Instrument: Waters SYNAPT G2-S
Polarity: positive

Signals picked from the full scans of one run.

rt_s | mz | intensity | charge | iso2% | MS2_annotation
46 | 203.0522 | 1.6e5 | 1 | - |
46 | 144.1017 | 3.8e4 | 1 | - |
46 | 118.0862 | 1.4e4 | 1 | - |
51 | 158.1175 | 4.6e4 | - | - |
54 | 135.0025 | 4.2e3 | - | - |
59 | 120.0807 | 2.5e4 | 1 | - |
59 | 210.0499 | 3.8e3 | - | - |
59 | 103.0542 | 3.2e3 | - | - |
59 | 173.0786 | 2.7e3 | - | - |
62 | 188.0704 | 8.9e4 | - | - |
62 | 146.0599 | 4.2e4 | - | - |
62 | 261.1302 | 1.5e4 | - | - |
62 | 144.0809 | 1.4e4 | - | - |
62 | 118.0649 | 1.2e4 | - | - |
62 | 232.1542 | 1.1e4 | - | - |
62 | 217.1043 | 8.8e3 | - | - |
62 | 227.0791 | 4.5e3 | - | - |
62 | 215.9705 | 3.2e3 | 1 | - |
62 | 233.9816 | 3.1e3 | - | - |
62 | 143.0726 | 3.1e3 | - | - |
62 | 166.0856 | 2.9e3 | - | - |
62 | 157.0832 | 2.4e3 | - | - |
62 | 142.0652 | 2.3e3 | - | - |
62 | 154.9664 | 2.0e3 | - | - |
62 | 113.9399 | 1.9e3 | - | - |
66 | 305.1561 | 5.3e3 | - | - |
66 | 131.9298 | 2.8e3 | - | - |
66 | 195.0360 | 2.6e3 | - | - |
66 | 225.1091 | 1.9e3 | - | - |
66 | 197.9601 | 1.8e3 | - | - |
71 | 128.9858 | 1.8e3 | - | - |
74 | 114.9841 | 5.1e3 | 1 | - |
74 | 174.0334 | 2.7e3 | - | - |
74 | 111.9842 | 2.1e3 | - | - |
74 | 113.9761 | 1.8e3 | - | - |
79 | 209.9638 | 3.6e3 | 1 | - |
82 | 191.9407 | 5.5e3 | 1 | - |
82 | 155.0028 | 4.2e3 | - | - |
90 | 287.9407 | 2.5e3 | 1 | 19 |
94 | 141.9585 | 8.2e3 | 1 | - |
110 | 140.0681 | 2.2e3 | - | - |
115 | 120.0807 | 1.5e4 | 1 | - |
115 | 393.2077 | 1.4e4 | - | - |
115 | 173.0786 | 3.4e3 | - | - |
118 | 113.9636 | 1.3e4 | - | - |
122 | 217.1041 | 7.4e3 | - | - |
122 | 213.1093 | 2.2e3 | 1 | - |
127 | 188.0703 | 2.9e4 | 1 | - |
127 | 146.0599 | 1.4e4 | 1 | - |
127 | 144.0807 | 5.1e3 | - | - |
127 | 118.0648 | 4.7e3 | - | - |
127 | 157.0835 | 2.7e3 | - | - |
130 | 197.1279 | 2.7e3 | - | - |
130 | 116.9678 | 2.2e3 | - | - |
135 | 349.1818 | 3.5e4 | - | - |
135 | 225.1093 | 6.5e3 | 1 | - |
135 | 215.1248 | 3.2e3 | - | - |
138 | 151.0323 | 3.0e4 | - | - |
143 | 223.0933 | 2.4e3 | - | - |
146 | 437.2331 | 1.2e4 | - | - |
155 | 481.2590 | 1.5e4 | 1 | - |
155 | 209.0780 | 8.7e3 | 1 | - |
155 | 285.1293 | 1.9e3 | 1 | - |
158 | 755.6192 | 2.4e3 | - | - |
166 | 653.6579 | 2.1e3 | - | - |
166 | 250.8992 | 2.1e3 | - | - |
174 | 239.0883 | 3.1e3 | - | - |
183 | 260.1847 | 2.8e3 | - | - |
194 | 151.9221 | 2.6e3 | - | - |
199 | 229.1408 | 2.0e3 | - | - |
206 | 241.1041 | 1.0e4 | - | - |
211 | 239.0883 | 3.0e3 | - | - |
242 | 185.1142 | 4.2e3 | 1 | - |
250 | 241.0676 | 4.9e3 | - | - |
258 | 179.0636 | 2.6e5 | 1 | - |
262 | 215.1266 | 2.8e3 | 1 | - |
267 | 211.0935 | 1.1e4 | - | - |
267 | 227.0587 | 1.0e4 | - | - |
267 | 198.0334 | 9.2e3 | - | - |
267 | 283.0492 | 8.4e3 | 1 | - |
267 | 233.0759 | 6.6e3 | - | - |
267 | 319.9997 | 6.0e3 | - | - |
267 | 139.0067 | 4.5e3 | - | - |
267 | 243.0307 | 3.1e3 | - | - |
267 | 242.0233 | 2.6e3 | - | - |
267 | 155.9869 | 2.5e3 | - | - |
267 | 209.0479 | 2.4e3 | - | - |
275 | 255.1198 | 1.1e4 | 1 | - |
278 | 130.9663 | 2.3e3 | - | - |
286 | 137.9875 | 8.1e3 | - | - |
290 | 167.9170 | 2.7e3 | 1 | - |
298 | 195.9117 | 8.4e3 | - | - |
298 | 268.9097 | 7.0e3 | 1 | - |
298 | 112.9558 | 2.4e3 | - | - |
306 | 245.8938 | 3.1e3 | - | - |
306 | 158.9611 | 1.8e3 | - | - |
311 | 152.0164 | 2.2e4 | - | - |
311 | 233.1141 | 4.1e3 | 1 | - |
311 | 236.9382 | 2.4e3 | - | - |
311 | 250.9330 | 2.4e3 | - | - |
311 | 122.5012 | 2.1e3 | - | - |
318 | 218.9276 | 3.0e3 | - | - |
318 | 233.0777 | 2.6e3 | - | - |
322 | 126.9714 | 2.0e3 | - | - |
326 | 755.3653 | 6.9e3 | - | - |
326 | 755.1131 | 4.8e3 | - | - |
326 | 755.8666 | 2.9e3 | - | - |
331 | 208.9433 | 3.3e3 | - | - |
334 | 190.9329 | 7.6e3 | - | - |
342 | 233.0777 | 2.1e3 | - | - |
350 | 227.1744 | 4.3e3 | - | - |
354 | 715.1945 | 5.7e3 | - | - |
354 | 715.3620 | 4.7e3 | - | - |
354 | 715.5335 | 3.0e3 | - | - |
362 | 827.4070 | 2.1e3 | - | - |
367 | 748.6202 | 1.3e4 | - | - |
367 | 821.9649 | 3.4e3 | - | - |
371 | 810.8330 | 7.8e3 | - | - |
371 | 810.7658 | 4.1e3 | - | - |
371 | 809.1244 | 4.1e3 | - | - |
374 | 269.1348 | 1.1e5 | - | - |
374 | 229.1427 | 3.7e4 | - | - |
374 | 847.6898 | 1.4e4 | - | - |
374 | 849.8285 | 1.3e4 | - | - |
374 | 847.6456 | 1.1e4 | - | - |
374 | 849.7841 | 1.1e4 | - | - |
374 | 813.5746 | 1.0e4 | - | - |
374 | 848.3241 | 1.0e4 | - | - |
374 | 813.7012 | 1.0e4 | - | - |
374 | 849.6445 | 1.0e4 | - | - |
374 | 848.5588 | 9.8e3 | 2 | - |
374 | 813.6581 | 9.7e3 | - | - |
374 | 813.7480 | 9.7e3 | - | - |
374 | 849.2299 | 8.9e3 | 2 | - |
374 | 847.7824 | 8.5e3 | - | - |
374 | 846.7817 | 8.4e3 | - | - |
374 | 812.9195 | 8.2e3 | - | - |
374 | 846.7363 | 8.1e3 | - | - |
374 | 812.7964 | 8.1e3 | - | - |
374 | 849.5996 | 8.0e3 | - | - |
374 | 812.9706 | 7.9e3 | - | - |
374 | 811.4012 | 7.7e3 | - | - |
374 | 813.0519 | 7.7e3 | - | - |
374 | 812.8771 | 7.6e3 | - | - |
374 | 813.7919 | 7.6e3 | - | - |
374 | 848.7436 | 7.5e3 | - | - |
374 | 848.4224 | 7.3e3 | - | - |
374 | 848.9641 | 6.9e3 | 2 | - |
374 | 846.6915 | 6.9e3 | - | - |
374 | 848.5971 | 6.9e3 | - | - |
374 | 811.5288 | 6.6e3 | - | - |
374 | 848.6816 | 5.7e3 | 2 | - |
374 | 847.0526 | 5.5e3 | 1 | - |
374 | 814.4421 | 5.4e3 | - | - |
374 | 813.3989 | 4.8e3 | - | - |
374 | 780.0064 | 4.7e3 | - | - |
374 | 812.3095 | 4.4e3 | - | - |
374 | 811.9931 | 4.3e3 | - | - |
374 | 812.6685 | 4.2e3 | 3 | - |
374 | 847.9637 | 3.9e3 | - | - |
374 | 777.1322 | 3.9e3 | - | - |
374 | 847.0933 | 3.9e3 | - | - |
374 | 849.4996 | 3.6e3 | - | - |
374 | 810.6126 | 3.3e3 | - | - |
374 | 812.1781 | 3.1e3 | - | - |
374 | 847.9194 | 3.1e3 | - | - |
374 | 813.1353 | 3.1e3 | - | - |
374 | 812.1318 | 2.7e3 | - | - |
374 | 811.0595 | 2.7e3 | - | - |
374 | 848.2402 | 2.3e3 | - | - |
379 | 812.0129 | 3.3e3 | - | - |
379 | 849.1513 | 3.3e3 | - | - |
379 | 846.1528 | 3.2e3 | - | - |
383 | 828.5454 | 3.4e3 | - | - |
383 | 714.8644 | 2.1e3 | - | - |
388 | 703.5705 | 3.1e3 | 1 | - |
396 | 183.9878 | 2.4e3 | - | - |
396 | 834.5876 | 2.2e3 | - | - |
396 | 748.3707 | 1.9e3 | - | - |
400 | 849.0908 | 2.9e3 | - | - |
403 | 673.2258 | 4.5e3 | - | - |
417 | 213.1457 | 1.4e4 | - | - |
425 | 411.2428 | 3.1e3 | - | - |
429 | 261.1088 | 2.5e4 | 1 | - |
429 | 433.2569 | 3.8e3 | - | - |
429 | 477.2823 | 3.8e3 | - | - |
429 | 115.9640 | 3.1e3 | - | - |
437 | 528.3165 | 4.3e3 | - | - |
437 | 275.1607 | 3.9e3 | - | - |
437 | 440.2639 | 3.6e3 | - | - |
437 | 550.3282 | 3.4e3 | - | - |
437 | 594.3528 | 2.8e3 | - | - |
441 | 250.1768 | 2.4e4 | - | - |
441 | 277.1398 | 2.9e3 | - | - |
446 | 288.2888 | 1.2e6 | 1 | - |
446 | 244.2627 | 7.2e4 | - | - |
446 | 310.2704 | 3.0e4 | - | - |
446 | 332.3146 | 7.3e3 | - | - |
446 | 810.5865 | 3.2e3 | - | - |
449 | 304.2836 | 2.8e4 | - | - |
449 | 535.3239 | 6.2e3 | 2 | - |
449 | 513.3105 | 5.1e3 | 2 | - |
449 | 557.3360 | 4.2e3 | - | - |
449 | 491.7998 | 3.2e3 | - | - |
449 | 601.3638 | 2.9e3 | - | - |
454 | 167.9934 | 4.2e4 | - | - |
454 | 302.2679 | 8.9e3 | - | - |
454 | 271.1873 | 8.6e3 | - | - |
454 | 270.2779 | 3.9e3 | - | - |
454 | 674.9104 | 1.9e3 | - | - |
458 | 608.3698 | 5.1e3 | - | - |
458 | 534.3139 | 2.1e3 | - | - |
461 | 228.2679 | 8.6e3 | - | - |
461 | 286.2733 | 4.2e3 | - | - |
461 | 520.6405 | 2.3e3 | 3 | - |
461 | 828.5500 | 2.2e3 | - | - |
466 | 275.1610 | 8.4e3 | - | - |
466 | 272.2939 | 8.0e3 | - | - |
470 | 316.3200 | 3.1e5 | 1 | - | C19H42NO2+
470 | 469.2851 | 4.8e3 | 2 | - |
470 | 256.2993 | 4.5e3 | - | - |
470 | 293.1717 | 1.8e3 | - | - |
475 | 630.3816 | 4.6e3 | 2 | - |
475 | 491.2946 | 4.5e3 | 1 | - |
475 | 652.3944 | 3.2e3 | 2 | - |
475 | 375.2127 | 3.1e3 | - | - |
475 | 345.2015 | 2.3e3 | - | - |
475 | 583.8801 | 1.9e3 | - | - |
478 | 330.2995 | 1.2e4 | - | - |
478 | 542.3313 | 1.2e4 | 2 | - |
478 | 564.3443 | 1.1e4 | 2 | - |
478 | 586.3580 | 8.3e3 | 2 | - |
478 | 608.3702 | 7.1e3 | 2 | - |
478 | 506.2997 | 3.2e3 | - | - |
478 | 141.9833 | 2.8e3 | - | - |
478 | 301.1758 | 2.6e3 | - | - |
478 | 359.2190 | 2.0e3 | - | - |
478 | 747.4566 | 1.8e3 | - | - |
483 | 476.2925 | 2.1e4 | 2 | - |
483 | 637.3904 | 1.9e4 | 2 | - |
483 | 498.3057 | 1.6e4 | 2 | - |
483 | 659.4050 | 9.6e3 | 2 | - |
483 | 520.8193 | 7.5e3 | - | - |
483 | 681.9187 | 4.4e3 | 2 | - |
483 | 461.9417 | 3.9e3 | 3 | - |
483 | 540.3243 | 3.7e3 | - | - |
483 | 554.6622 | 3.5e3 | 3 | - |
483 | 476.6153 | 2.7e3 | 3 | - |
483 | 656.9260 | 2.7e3 | - | - |
483 | 667.3960 | 2.6e3 | - | - |
483 | 703.9316 | 2.3e3 | - | - |
483 | 506.3577 | 1.9e3 | - | - |
487 | 571.3522 | 3.5e4 | 2 | - |
487 | 593.3641 | 2.7e4 | 2 | - |
487 | 454.2799 | 1.9e4 | - | - |
487 | 615.3779 | 1.8e4 | 2 | - |
487 | 510.6387 | 6.9e3 | 3 | - |
487 | 568.8748 | 6.8e3 | - | - |
487 | 579.3399 | 6.0e3 | - | - |
487 | 732.9479 | 5.8e3 | 2 | - |
487 | 590.8883 | 5.6e3 | - | - |
487 | 525.3146 | 5.4e3 | 3 | - |
487 | 601.3534 | 4.3e3 | - | - |
487 | 604.8934 | 3.0e3 | - | - |
487 | 582.3709 | 2.9e3 | - | - |
487 | 171.1009 | 2.2e3 | - | - |
490 | 527.3261 | 4.4e4 | 2 | - |
490 | 549.3387 | 4.2e4 | 1 | - |
490 | 688.4243 | 2.1e4 | 2 | - |
490 | 710.4384 | 1.3e4 | 2 | - |
490 | 466.6131 | 1.2e4 | 3 | - |
490 | 481.2883 | 1.1e4 | 3 | - |
490 | 495.9632 | 8.1e3 | 3 | - |
490 | 574.0111 | 6.0e3 | 3 | - |
490 | 557.3283 | 5.3e3 | - | - |
490 | 685.9465 | 5.3e3 | - | - |
490 | 588.6842 | 4.8e3 | 3 | - |
490 | 696.4157 | 4.6e3 | - | - |
490 | 603.3625 | 4.4e3 | - | - |
490 | 708.4591 | 2.5e3 | - | - |
495 | 542.3209 | 7.1e4 | 1 | - | LPC 20:5, C28H48NO7P [M+H]+
495 | 622.3857 | 5.1e4 | 2 | - |
495 | 483.3005 | 4.8e4 | 1 | - |
495 | 505.3127 | 4.0e4 | - | - |
495 | 644.3987 | 3.6e4 | 2 | - |
495 | 666.4115 | 2.2e4 | 2 | - |
495 | 529.9859 | 1.3e4 | 3 | - |
495 | 491.2871 | 9.4e3 | - | - |
495 | 641.9213 | 9.2e3 | 2 | - |
495 | 544.6603 | 8.7e3 | 3 | - |
495 | 783.4830 | 8.6e3 | - | - |
495 | 437.2630 | 7.2e3 | - | - |
495 | 535.3126 | 7.0e3 | - | - |
495 | 559.3367 | 6.4e3 | 3 | - |
495 | 608.0344 | 5.4e3 | - | - |
495 | 513.3008 | 5.3e3 | - | - |
495 | 805.4930 | 4.3e3 | - | - |
495 | 664.4352 | 3.9e3 | - | - |
495 | 637.7189 | 3.5e3 | - | - |
495 | 124.9643 | 2.7e3 | - | - |
495 | 827.5126 | 2.3e3 | - | - |
495 | 170.0963 | 2.3e3 | - | - |
499 | 578.3601 | 7.3e4 | 2 | - |
499 | 600.3729 | 5.8e4 | 2 | - |
499 | 259.1667 | 3.0e4 | - | - |
499 | 717.4454 | 2.6e4 | 2 | - |
499 | 739.4579 | 1.9e4 | 2 | - |
499 | 485.9594 | 1.8e4 | 3 | - |
499 | 500.6353 | 1.4e4 | 3 | - |
499 | 515.3101 | 1.3e4 | 3 | - |
499 | 597.8949 | 1.3e4 | - | - |
499 | 761.4714 | 1.1e4 | 2 | - |
499 | 578.6824 | 1.0e4 | 3 | - |
499 | 593.6915 | 7.3e3 | - | - |
499 | 139.9877 | 6.2e3 | - | - |
499 | 100.9567 | 3.9e3 | - | - |
499 | 606.3798 | 3.9e3 | - | - |
499 | 623.0421 | 3.7e3 | - | - |
499 | 584.3485 | 3.0e3 | - | - |
499 | 815.4923 | 2.0e3 | - | - |
504 | 534.3341 | 8.6e4 | - | - |
504 | 651.4066 | 7.2e4 | 2 | - |
504 | 556.3469 | 5.7e4 | 2 | - |
504 | 673.4202 | 5.3e4 | 2 | - |
504 | 695.4320 | 3.1e4 | 2 | - |
504 | 359.2390 | 2.7e4 | - | - |
504 | 534.6574 | 1.9e4 | - | - |
504 | 471.2848 | 1.5e4 | - | - |
504 | 670.9416 | 1.5e4 | 2 | - |
504 | 549.6676 | 1.4e4 | 3 | - |
504 | 790.4923 | 1.4e4 | - | - |
504 | 681.4086 | 1.2e4 | - | - |
504 | 564.0070 | 1.1e4 | 3 | - |
504 | 662.4285 | 8.9e3 | - | - |
504 | 812.5031 | 7.3e3 | - | - |
504 | 642.0557 | 5.5e3 | 3 | - |
504 | 539.9860 | 4.8e3 | - | - |
504 | 611.3851 | 4.1e3 | - | - |
504 | 834.5167 | 3.9e3 | - | - |
504 | 626.3947 | 3.5e3 | - | - |
504 | 683.4137 | 3.0e3 | - | - |
504 | 727.4414 | 2.8e3 | - | - |
504 | 657.0668 | 2.7e3 | 3 | - |
508 | 494.3214 | 1.9e5 | - | - |
508 | 607.3806 | 9.0e4 | 2 | - |
508 | 629.3942 | 8.7e4 | 2 | - |
508 | 512.3221 | 7.1e4 | - | - |
508 | 490.3082 | 6.5e4 | 2 | - |
508 | 746.4669 | 3.1e4 | 2 | - |
508 | 626.9158 | 2.2e4 | - | - |
508 | 519.9825 | 2.0e4 | - | - |
508 | 604.9034 | 1.9e4 | - | - |
508 | 768.4806 | 1.8e4 | 2 | - |
508 | 583.3555 | 1.2e4 | 3 | - |
508 | 743.9877 | 1.0e4 | - | - |
508 | 598.0303 | 9.6e3 | 3 | - |
508 | 612.7048 | 8.1e3 | 3 | - |
508 | 638.3823 | 5.6e3 | 1 | - |
508 | 616.3764 | 5.6e3 | - | - |
508 | 653.4053 | 5.1e3 | - | - |
508 | 596.3731 | 3.8e3 | - | - |
508 | 754.9539 | 3.7e3 | - | - |
508 | 785.4828 | 3.3e3 | - | - |
508 | 661.4004 | 3.3e3 | - | - |
508 | 281.1832 | 3.0e3 | - | - |
508 | 252.1624 | 1.9e3 | - | - |
513 | 568.3370 | 3.5e6 | 1 | - | LPC 22:6, C30H50NO7P [M+H]+
513 | 585.3678 | 8.1e4 | 1 | - |
513 | 680.4274 | 6.3e4 | 2 | - |
513 | 702.4409 | 5.5e4 | 2 | - |
513 | 550.3265 | 5.0e4 | - | - |
513 | 724.4540 | 3.2e4 | 2 | - |
513 | 699.9617 | 1.7e4 | 2 | - |
513 | 554.0052 | 1.5e4 | 3 | - |
513 | 568.6797 | 1.4e4 | 3 | - |
513 | 475.9567 | 1.1e4 | - | - |
513 | 841.5256 | 9.8e3 | - | - |
513 | 732.4466 | 6.9e3 | - | - |
513 | 632.0527 | 6.4e3 | 3 | - |
513 | 646.7294 | 4.7e3 | - | - |
513 | 805.9923 | 3.1e3 | - | - |
513 | 237.1569 | 2.9e3 | - | - |
516 | 544.3368 | 1.5e6 | - | - |
516 | 542.3190 | 8.1e5 | - | - |
516 | 104.1068 | 6.5e4 | - | - |
516 | 658.4146 | 6.4e4 | 2 | - |
516 | 775.4872 | 2.1e4 | 2 | - |
516 | 655.9361 | 1.8e4 | 2 | - |
516 | 797.5006 | 1.7e4 | 2 | - |
516 | 539.3289 | 1.2e4 | - | - |
516 | 520.6517 | 1.1e4 | - | - |
516 | 235.1535 | 2.1e3 | - | - |
520 | 614.3883 | 1.1e5 | 2 | - |
520 | 636.4012 | 1.1e5 | 2 | - |
520 | 541.3420 | 6.7e4 | 2 | - |
520 | 731.4609 | 5.1e4 | 2 | - |
520 | 753.4744 | 3.6e4 | 2 | - |
520 | 633.9234 | 2.8e4 | - | - |
520 | 509.9786 | 2.6e4 | - | - |
520 | 611.9105 | 2.6e4 | - | - |
